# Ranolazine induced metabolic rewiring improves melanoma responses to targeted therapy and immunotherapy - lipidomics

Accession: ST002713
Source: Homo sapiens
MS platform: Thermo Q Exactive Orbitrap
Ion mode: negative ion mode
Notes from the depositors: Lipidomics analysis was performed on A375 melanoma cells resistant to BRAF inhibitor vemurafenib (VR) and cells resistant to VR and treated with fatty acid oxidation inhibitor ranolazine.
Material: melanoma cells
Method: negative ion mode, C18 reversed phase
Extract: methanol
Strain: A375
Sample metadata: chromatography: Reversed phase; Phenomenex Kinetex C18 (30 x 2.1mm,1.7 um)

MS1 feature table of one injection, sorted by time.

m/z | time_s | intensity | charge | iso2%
303.145 | 151 | 4.3e4 | - | -
385.223 | 151 | 4.2e4 | - | -
137.060 | 151 | 3.9e4 | - | -
197.118 | 151 | 3.9e4 | - | -
361.235 | 151 | 3.7e4 | - | -
359.244 | 151 | 3.6e4 | - | -
303.109 | 151 | 3.4e4 | - | -
325.165 | 151 | 3.0e4 | - | -
231.087 | 152 | 1.6e5 | - | -
349.276 | 152 | 1.4e5 | - | -
752.512 | 152 | 1.3e5 | - | -
419.184 | 152 | 1.3e5 | - | -
446.209 | 152 | 9.5e4 | - | -
388.496 | 152 | 9.3e4 | - | -
529.448 | 152 | 8.5e4 | - | -
445.209 | 152 | 8.1e4 | - | -
335.221 | 152 | 7.9e4 | - | -
360.239 | 152 | 7.8e4 | - | -
429.107 | 152 | 7.5e4 | - | -
627.520 | 152 | 7.5e4 | - | -
997.811 | 152 | 7.4e4 | - | -
439.343 | 152 | 7.2e4 | - | -
271.155 | 152 | 7.2e4 | - | -
433.333 | 152 | 6.5e4 | - | -
173.081 | 152 | 6.4e4 | - | -
487.255 | 152 | 6.2e4 | - | -
570.277 | 152 | 5.8e4 | - | -
217.039 | 152 | 5.7e4 | - | -
341.306 | 152 | 5.4e4 | - | -
390.211 | 152 | 5.1e4 | - | -
413.327 | 152 | 5.0e4 | - | -
309.174 | 152 | 4.9e4 | - | -
391.198 | 152 | 4.8e4 | - | -
429.249 | 152 | 4.6e4 | - | -
145.050 | 152 | 4.2e4 | - | -
613.541 | 152 | 3.8e4 | - | -
231.123 | 152 | 3.7e4 | - | -
317.977 | 152 | 3.6e4 | - | -
473.282 | 152 | 1.6e5 | - | -
389.079 | 152 | 1.5e5 | - | -
